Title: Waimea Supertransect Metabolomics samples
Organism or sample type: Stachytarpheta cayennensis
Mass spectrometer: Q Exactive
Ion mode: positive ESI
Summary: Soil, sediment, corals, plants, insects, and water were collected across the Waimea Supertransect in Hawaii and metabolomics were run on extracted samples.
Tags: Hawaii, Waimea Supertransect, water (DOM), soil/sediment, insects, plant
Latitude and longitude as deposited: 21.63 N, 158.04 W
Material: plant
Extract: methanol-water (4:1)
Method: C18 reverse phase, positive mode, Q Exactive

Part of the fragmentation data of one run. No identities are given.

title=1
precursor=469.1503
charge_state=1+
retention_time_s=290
ProductMz abundance
 197.0208      2020
 198.0286      1626
 199.0363       939
 229.0470     10000
 231.0626      2302
 245.0782       430
 365.1368       562
 373.0678      2067
 377.0991      1306
 391.1162       743
 397.1616       482
 405.0939      2610
 409.1263      1650
 419.1102       609
 437.1209      4114
 441.1517      1847
 451.1358      1241
 469.1482      1042

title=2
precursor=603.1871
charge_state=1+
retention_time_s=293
ProductMz abundance
 147.0440       594
 159.0440      2849
 175.0384      1434
 189.0543      1431
 191.0702     10000
 193.0498      1121
 205.0498       577
 207.0646      1655
 262.9231       594
 287.0694       462
 303.0664       442
 305.0817       554
 333.0749      1068
 347.0916       862
 365.1017       555
 395.1128       901
 571.1567       834
 603.1883      1813

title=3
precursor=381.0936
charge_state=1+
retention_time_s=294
ProductMz abundance
 191.0863       353
 202.0610       394
 219.0803       784
 221.0969       358
 247.0752      1656
 275.0698      3770
 293.0815       682
 303.0648     10000
 307.0959      1831
 309.1128       430
 321.0769       696
 331.0598      2717
 335.0909      1917
 349.0712       573
 353.0991       693
 353.1382       982
 363.0861      7285
 381.0921      1531

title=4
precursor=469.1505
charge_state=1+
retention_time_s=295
ProductMz abundance
 197.0207      1787
 198.0288      1230
 199.0367      1294
 229.0470     10000
 231.0276       412
 231.0626      2247
 245.0785       814
 261.0734       933
 373.0674      1545
 377.0981       627
 391.1157       639
 395.1446       381
 405.0944      2512
 419.1088       545
 423.1404       392
 437.1203      4153
 451.1350      1438
 469.1523       656

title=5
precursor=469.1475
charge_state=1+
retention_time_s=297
ProductMz abundance
 191.0706       629
 197.0206      1527
 198.0287      1051
 199.0363      1464
 229.0470      8579
 231.0626      3965
 245.0783       936
 247.0577       630
 261.0731      3857
 373.0679      1619
 377.0986       637
 391.1150       778
 393.1231       831
 405.0939      2279
 419.1092       598
 437.1181      5757
 451.1358      1554
 469.1430     10000

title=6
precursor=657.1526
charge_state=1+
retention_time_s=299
ProductMz abundance
 193.0503       689
 201.0529       814
 213.0166       745
 229.0475       826
 230.0555      1635
 231.0641       791
 242.0183      4463
 244.0346      1327
 245.0420      2335
 246.0499      1205
 375.0841       925
 406.1006       804
 407.1102       958
 434.0975       811
 449.0846      1008
 451.0994     10000
 613.1661       713
 657.1603      2852

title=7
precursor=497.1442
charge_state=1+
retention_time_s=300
ProductMz abundance
 229.0472      3176
 231.0270       759
 259.0565      1426
 260.0653      3340
 261.0737       784
 263.0525      3713
 291.0477      1589
 405.0957       737
 409.0883      2377
 409.1620       904
 421.1279      1638
 433.0886      1595
 437.0842      1671
 453.1546      1409
 456.1350       836
 465.1171      2573
 469.1093      4297
 497.1464     10000

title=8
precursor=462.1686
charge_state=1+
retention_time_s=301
ProductMz abundance
 147.0440       671
 165.0546       339
 175.0389      2257
 193.0495      2140
 207.0651     10000
 325.1069       244
 353.1015       394
 363.0858       349

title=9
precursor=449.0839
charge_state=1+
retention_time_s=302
ProductMz abundance
 113.9198       484
 120.8441       510
 200.0442      7095
 201.0534       437
 228.0400      1162
 229.0107      6533
 229.0468      1140
 243.0253      1000
 244.0348      1588
 276.1214       732
 304.1172      1144
 385.0666       635
 390.0711       672
 405.0937     10000
 421.0887      4453
 423.1060      2310
 440.3455       547
 449.0803       979

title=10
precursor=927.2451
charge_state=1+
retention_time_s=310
ProductMz abundance
  77.9270       291
  79.9042       303
  86.9460       291
  91.9701       333
 142.0613       354
 162.1077       319
 188.0437       364
 216.0385       603
 248.0662       388
 270.8110       335
 395.1086      1154
 406.8789       335
 441.6733       325
 455.1301      1479
 467.1298       881
 483.1055     10000
 540.2945       393
 659.9725       376

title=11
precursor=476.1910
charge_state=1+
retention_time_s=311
ProductMz abundance
  81.0705       289
 147.0437       800
 157.0648       416
 165.0544       588
 175.0388      2854
 185.0595      1400
 193.0495      2559
 205.0497       380
 207.0650     10000
 213.0540       655
 229.0468       533
 335.2580      1460
 339.0866       335
 363.0860       534
 367.0811      1539
 395.0737       443
 413.0857      2651
 427.1029       407

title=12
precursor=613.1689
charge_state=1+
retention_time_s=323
ProductMz abundance
 200.0443      1460
 201.0518      1241
 202.0600     10000
 203.0679      2908
 227.0309       865
 228.0390      1266
 229.0471      1346
 363.1194       246
 379.1156       281
 389.1001       252
 406.1018       218
 407.1098      5366
 408.1181      1841
 433.0890       465
 569.1769      1037
 585.1719       756
 613.1679      2461

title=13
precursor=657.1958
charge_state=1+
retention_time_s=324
ProductMz abundance
 197.0211      1965
 213.0521      1497
 217.0834      3550
 228.0403       321
 229.0471      5630
 245.0783     10000
 305.0820       399
 321.1118       292
 391.1149       289
 401.0656       592
 403.0817       257
 419.1109      1299
 433.0877      1400
 435.1046      2069
 451.0924       325
 451.1418      1865
 625.1649       695
 657.1948      8159

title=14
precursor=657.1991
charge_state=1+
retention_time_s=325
ProductMz abundance
 123.0069       499
 189.0540       485
 197.0208      2053
 199.7606       458
 213.0522      1355
 217.0832      3811
 229.0473      5830
 245.0781     10000
 245.1021       568
 340.1844       451
 380.6629       467
 419.1105      1842
 433.0879      1008
 435.1054      2345
 451.0855       576
 451.1368      1760
 625.1619       955
 657.1954      9087

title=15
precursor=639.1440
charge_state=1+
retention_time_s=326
ProductMz abundance
  91.9011       452
 133.0866       459
 227.0313      6475
 228.0391      9268
 228.0592       818
 229.0469     10000
 230.0550       873
 326.1467       549
 365.0978       694
 366.1036      1025
 390.1085       947
 433.0895      2993
 433.1427       449
 434.0969       952
 435.1046       553
 509.3258       529
 595.1603       535
 639.1436      1707

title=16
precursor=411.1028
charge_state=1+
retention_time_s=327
ProductMz abundance
 145.0284       245
 159.0438       733
 173.0234       706
 189.0544      1891
 191.0344      1633
 191.0699      3259
 205.0494      7896
 206.0572     10000
 207.0657      1043
 263.0706       286
 291.0656       478
 319.0601       924
 333.0752       486
 347.0546       600
 351.0854       339
 379.0788      1033
 411.0997       230

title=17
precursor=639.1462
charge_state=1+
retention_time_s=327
ProductMz abundance
  91.9525       228
 227.0315      3872
 228.0391      8232
 229.0242       521
 229.0469     10000
 246.0497       426
 247.0573       382
 324.0938       266
 333.0732       233
 389.0996       267
 390.1065      3777
 395.3310       248
 433.0898      2898
 434.0971       980
 515.2294       265
 563.1262       292
 595.1556       562
 639.1469      5278

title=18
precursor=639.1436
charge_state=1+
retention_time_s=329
ProductMz abundance
 149.0597      1522
 177.0543      4399
 178.0578      1716
 191.0699      2179
 192.0728      1466
 207.0657      1160
 209.0805      1368
 210.0842      1041
 227.0313      5605
 228.0389      9971
 229.0468     10000
 365.1014      1874
 366.1053      2722
 375.0831      2949
 433.0887      5928
 434.0968      8838
 435.1023      1296
 639.1487      2018

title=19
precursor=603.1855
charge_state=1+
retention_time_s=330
ProductMz abundance
 119.0856       227
 159.0439      2140
 175.0391       369
 189.0545      1648
 191.0701     10000
 259.0754       360
 287.0703       349
 291.1004       224
 303.0653       206
 305.0807       214
 317.0800       405
 319.0956       206
 365.1020      1820
 397.1280      1844
 603.1858      1351

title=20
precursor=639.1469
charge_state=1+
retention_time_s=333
ProductMz abundance
 158.8616       356
 176.0420       367
 207.0659      1368
 208.0686       665
 227.0314      6421
 228.0389      8774
 229.0470     10000
 229.0686       615
 319.7968       364
 375.0841       609
 389.0989      1329
 433.0894      4536
 434.0953      2358
 435.1061       491
 551.1609       377
 595.1599       774
 639.1454       822

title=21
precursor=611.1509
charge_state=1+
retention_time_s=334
ProductMz abundance
 147.0445       435
 175.0389       632
 176.0421       325
 193.0498       593
 207.0650      3672
 208.0685      2167
 244.0698      1837
 364.0886       306
 372.0614      1300
 390.0708      2474
 391.0796       577
 404.0870       417
 405.0957       498
 424.0567       414
 547.1019       477
 567.1608       421
 579.1237      1584
 611.1517     10000

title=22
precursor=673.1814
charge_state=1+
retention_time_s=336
ProductMz abundance
 105.9655       208
 107.8768       215
 229.0470     10000
 230.0548      6182
 231.0266       698
 247.0567       396
 248.0653       384
 260.0645      1247
 392.1244       273
 433.0920       258
 435.1044      1793
 436.1112       919
 466.1234       363
 467.1280       797
 537.3021      1809
 629.1597       564
 641.1595       373
 673.1721      7051

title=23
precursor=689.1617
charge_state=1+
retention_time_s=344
ProductMz abundance
  94.0456       342
 245.0220      1018
 276.0407      1299
 451.0798       781
 452.0858       771
 657.1336       786
 689.1620     10000

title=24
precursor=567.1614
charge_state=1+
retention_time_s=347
ProductMz abundance
  90.9771       762
 121.8306       384
 158.9643       988
 201.0525      1725
 226.9512      1373
 231.9668       406
 323.3236       406
 348.0912       414
 374.0375       455
 476.5775       411
 535.1349       742
 567.1625     10000

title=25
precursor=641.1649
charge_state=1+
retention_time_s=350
ProductMz abundance
 177.1029       395
 229.0470     10000
 229.0684       635
 230.0549      7544
 247.0600       477
 262.0458       568
 288.1189       405
 316.1278       382
 435.1049      4849
 437.1208      1736
 597.1694       525
 641.1624      2695

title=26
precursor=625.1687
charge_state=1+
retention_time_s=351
ProductMz abundance
 154.1765       568
 179.9227       629
 228.0395      1632
 229.0466      9038
 231.0644       789
 276.0932       656
 324.1830       727
 401.0991     10000
 419.1156       772
 435.1045      7207
 607.1596      1813
 625.1676      2103

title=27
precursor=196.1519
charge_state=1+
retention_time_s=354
ProductMz abundance
  81.0705      2080
  89.0423       572
  91.0579     10000
  93.0372       866
 105.0734      1625
 107.0526      1527
 113.9639      3689
 114.0735       963
 119.9509       842
 125.9639      1060
 126.9723      1271
 131.9511      1321
 131.9741      1153
 144.9824       508
 149.9615      1846
 172.9780      1256
 173.1356      6587
 196.1518      1225

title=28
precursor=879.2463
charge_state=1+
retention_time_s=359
ProductMz abundance
 229.0471     10000
 230.0548      8091
 259.0577      6421
 337.3458       497
 423.1416       744
 435.1049      1772
 436.1124      1989
 441.7825       550
 467.1307      2720
 673.1885       662
 879.2474      3623

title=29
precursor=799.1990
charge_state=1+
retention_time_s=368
ProductMz abundance
 227.0307      1061
 228.0393      1720
 229.0467      1461
 389.0993     10000
 407.1107       368
 433.0875       470
 593.1384       533
 594.1464       204

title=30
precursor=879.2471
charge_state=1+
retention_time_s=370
ProductMz abundance
 228.0392       319
 229.0471     10000
 230.0549      4866
 245.0422       422
 247.0574       400
 259.0577       453
 260.0653      6313
 327.3471       217
 391.1155       644
 435.1042      2825
 436.1157       847
 466.1219       342
 467.1295       939
 641.1599       476
 673.1877       356
 805.7332       230
 847.2154       388
 879.2462      4768

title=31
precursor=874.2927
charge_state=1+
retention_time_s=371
ProductMz abundance
 147.0443       418
 175.0388      1425
 193.0495      1530
 207.0650     10000
 363.0861      1210
 381.0966       331

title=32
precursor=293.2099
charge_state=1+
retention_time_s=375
ProductMz abundance
  81.0704      1234
  91.0547       520
  93.0702       992
  95.0859      1058
 105.0702       651
 107.0857      1001
 109.1014       741
 119.0856       589
 121.1017       535
 123.0806       569
 133.1012      1520
 137.0961      2013
 145.1012       640
 147.1166       487
 151.1118       763
 159.1170       505
 275.2003      2505
 293.2086     10000

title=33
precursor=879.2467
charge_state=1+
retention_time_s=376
ProductMz abundance
 201.0521       321
 228.0401       349
 229.0471     10000
 230.0546      4744
 243.0630       306
 247.0593       618
 260.0654      7783
 391.1169      1023
 435.1046      3943
 435.1588       306
 436.1147       882
 466.1261       673
 467.1335      1057
 483.1606       319
 641.1623      1222
 673.1865       329
 750.6763       307
 879.2464      7261

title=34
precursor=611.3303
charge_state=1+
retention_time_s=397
ProductMz abundance
 187.1482       804
 245.0847      1075
 279.1252      1693
 295.1196       654
 465.2643      1447
 467.2460       670
 477.2294      1815
 479.2488       653
 481.2617      2205
 483.2757      2561
 485.2910      1130
 499.2674       517
 501.2873      1194
 512.2456       536
 526.3178      1617
 529.2830      1392
 547.2910     10000
 570.3078      1650

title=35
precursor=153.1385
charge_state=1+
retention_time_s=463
ProductMz abundance
  79.9970       181
  88.0048       146
  89.0024      2571
  93.0703        52
  97.0100        62
  98.0077      1272
 100.0146       197
 101.0115       506
 109.0190        72
 112.0182       709
 117.9597       876
 118.9677       131
 135.9701       456
 140.9754       309
 153.1385     10000

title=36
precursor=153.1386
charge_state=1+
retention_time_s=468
ProductMz abundance
  79.9970       187
  88.0047       128
  89.0024      2104
  97.0096        51
  98.0077       895
 100.0148       212
 101.0117       354
 107.0127        51
 110.0166        82
 112.0181       544
 115.9642        92
 117.9597       702
 118.9676        88
 135.9702       410
 140.9757       270
 153.1385     10000

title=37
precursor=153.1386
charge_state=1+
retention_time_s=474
ProductMz abundance
  79.9973       121
  88.0048       129
  89.0024      2218
  98.0077       801
 100.0146       209
 101.0115       375
 107.0127        54
 109.0193        70
 110.0159        53
 112.0182       497
 117.9597       679
 118.9675       119
 135.9698       331
 140.9755       211
 153.1385     10000

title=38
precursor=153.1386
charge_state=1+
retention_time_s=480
ProductMz abundance
  79.9972       162
  88.0047       164
  89.0025      2404
  97.0098        64
  98.0077       963
 100.0145       166
 101.0117       399
 109.0195        64
 112.0182       596
 115.9644        62
 117.9597       665
 118.9675        90
 135.9703       396
 140.9755       258
 153.1386     10000

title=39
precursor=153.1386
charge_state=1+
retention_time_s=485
ProductMz abundance
  79.9972       121
  88.0047        72
  89.0025      2198
  98.0077       806
 100.0142       110
 101.0118       394
 110.0169        73
 112.0182       489
 117.9598       656
 118.9676        85
 135.9701       335
 140.9757       238
 153.1386     10000

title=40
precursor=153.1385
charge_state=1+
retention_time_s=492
ProductMz abundance
  79.9973       120
  88.0047       133
  89.0024      2312
  93.0702        53
  97.0102        70
  98.0076       953
 100.0147       198
 101.0115       374
 109.0195        60
 110.0165        86
 111.9686        52
 112.0181       606
 117.9596       654
 118.9674        98
 121.0228        52
 135.9700       355
 140.9751       224
 153.1385     10000

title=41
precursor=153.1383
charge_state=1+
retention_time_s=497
ProductMz abundance
  79.9972       166
  88.0046        88
  89.0024      1641
  93.0701        52
  97.0100        53
  98.0077       925
 100.0148       166
 101.0115       331
 110.0160        76
 111.0920        62
 112.0181       414
 115.9646        53
 117.9598       658
 118.9675        80
 135.9701       314
 140.9754       216
 153.1385     10000

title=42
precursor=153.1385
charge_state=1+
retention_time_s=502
ProductMz abundance
  79.9970       106
  88.0048       115
  89.0024      1614
  95.0497        63
  98.0076       723
 100.0146       166
 101.0111       254
 112.0181       375
 117.9597       485
 118.9676       100
 135.9701       275
 140.9755       192
 153.1385     10000

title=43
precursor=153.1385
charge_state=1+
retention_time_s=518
ProductMz abundance
  79.9971        85
  88.0047        70
  89.0024      1378
  98.0076       566
 100.0146       142
 101.0116       269
 112.0182       318
 112.0868        69
 117.9597       473
 118.9675        69
 135.9701       238
 140.9755       149
 153.1385     10000

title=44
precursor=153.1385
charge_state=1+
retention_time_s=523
ProductMz abundance
  79.9971       114
  88.0047       101
  89.0024      1439
  97.0100        77
  98.0076       645
 100.0141        98
 101.0114       251
 112.0181       305
 115.9642        54
 117.9597       497
 118.9673        64
 135.9701       271
 140.9755       119
 153.1385     10000

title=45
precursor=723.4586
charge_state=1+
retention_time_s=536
ProductMz abundance
  77.9846       260
  84.0470       267
 174.8657       297
 253.1191      4207
 271.1305       405
 322.2780       303
 366.2079       301
 449.3363       565
 493.3277     10000
 521.2010       331
 719.7422       363
 723.4588      8359

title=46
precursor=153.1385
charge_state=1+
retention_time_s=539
ProductMz abundance
  79.9972        77
  88.0047        76
  89.0024      1281
  98.0076       464
 100.0146       158
 101.0116       233
 112.0182       331
 112.0872        79
 117.9596       419
 118.9674        54
 135.9700       220
 140.9754       117
 153.1385     10000

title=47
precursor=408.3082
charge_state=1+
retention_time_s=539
ProductMz abundance
  81.0191      8691
  94.0268      3938
 108.0421      1108
 122.0576       944
 136.0732      1166
 150.0887      1465
 151.0973       294
 164.1046      1630
 178.1200      2142
 192.1355      1179
 206.1516      1459
 220.1671       483
 221.1745      2573
 236.1615       905
 248.1622       713
 250.1775     10000
 266.1724      2751
 406.2908       356

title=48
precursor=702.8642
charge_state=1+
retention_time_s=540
ProductMz abundance
  90.9771      3181
 158.9640      4265
 226.9513     10000
 294.9391       494
 362.9261      2412
 430.9134       709

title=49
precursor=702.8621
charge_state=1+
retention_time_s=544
ProductMz abundance
  90.9771      3489
 158.9639      4653
 226.9512     10000
 294.9385       453
 362.9258      2250
 430.9127       398
 499.3154       271

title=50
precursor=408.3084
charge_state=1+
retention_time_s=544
ProductMz abundance
  81.0191      9521
  94.0267      3950
 108.0421       833
 122.0579      1031
 136.0731       870
 150.0890      2063
 164.1047      1788
 178.1203      1573
 192.1361      1598
 206.1518      1575
 210.0182       422
 221.1752      2910
 236.1627      1082
 248.1618       970
 250.1775     10000
 266.1725      3557
 280.3323       458
 406.2937       651

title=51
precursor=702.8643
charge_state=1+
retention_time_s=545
ProductMz abundance
  90.9771      3792
 158.9640      4600
 226.9513     10000
 294.9396       505
 362.9256      2118
 430.9124       750

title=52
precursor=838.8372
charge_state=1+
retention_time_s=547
ProductMz abundance
  90.9769      2169
 158.9640      3818
 194.1569       209
 226.9513     10000
 294.9378       583
 362.9257      2808
 382.2700       206
 410.9952       205
 430.9130      2452
 483.0004       225
 498.9019       289

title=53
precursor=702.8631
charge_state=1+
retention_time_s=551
ProductMz abundance
  90.9770      3740
 158.9639      4717
 226.9512     10000
 294.9386       442
 362.9258      2195
 430.9112       726

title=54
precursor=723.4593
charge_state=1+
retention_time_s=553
ProductMz abundance
  82.9781       395
 154.1078       398
 227.2318       399
 253.1196      1854
 267.1024       537
 493.3279      2272
 504.7623       423
 723.4599     10000

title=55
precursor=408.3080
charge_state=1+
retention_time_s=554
ProductMz abundance
  81.0191      9346
  94.0268      4353
  95.0347       602
 108.0423      1158
 122.0578      1074
 123.0663       396
 136.0733      1422
 150.0890      1925
 164.1046      1678
 178.1204      2189
 192.1357      1251
 206.1518      1895
 220.1667       410
 221.1743      3364
 236.1623      1582
 248.1623       801
 250.1774     10000
 266.1726      2324

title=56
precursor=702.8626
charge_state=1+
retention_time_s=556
ProductMz abundance
  90.9771      3462
 158.9639      4292
 226.9512     10000
 294.9386       440
 362.9256      2108
 430.9134       525

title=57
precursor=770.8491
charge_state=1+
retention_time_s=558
ProductMz abundance
  90.9770      3262
 158.9641      4478
 226.9513     10000
 294.9359       325
 362.9264      2413
 430.9137      1042

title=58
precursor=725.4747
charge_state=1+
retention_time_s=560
ProductMz abundance
 231.1390       304
 253.1196      3555
 451.3538       259
 495.3440     10000
 536.3682       227
 725.4742      7773

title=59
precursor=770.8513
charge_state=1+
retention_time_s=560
ProductMz abundance
  90.9771      3250
 158.9641      4329
 226.9513     10000
 294.9394       580
 362.9262      2412
 430.9131      1105

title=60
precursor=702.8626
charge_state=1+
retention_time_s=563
ProductMz abundance
  90.9771      3291
 158.9641      4341
 226.9513     10000
 294.9387       462
 362.9258      2023
 430.9129       624
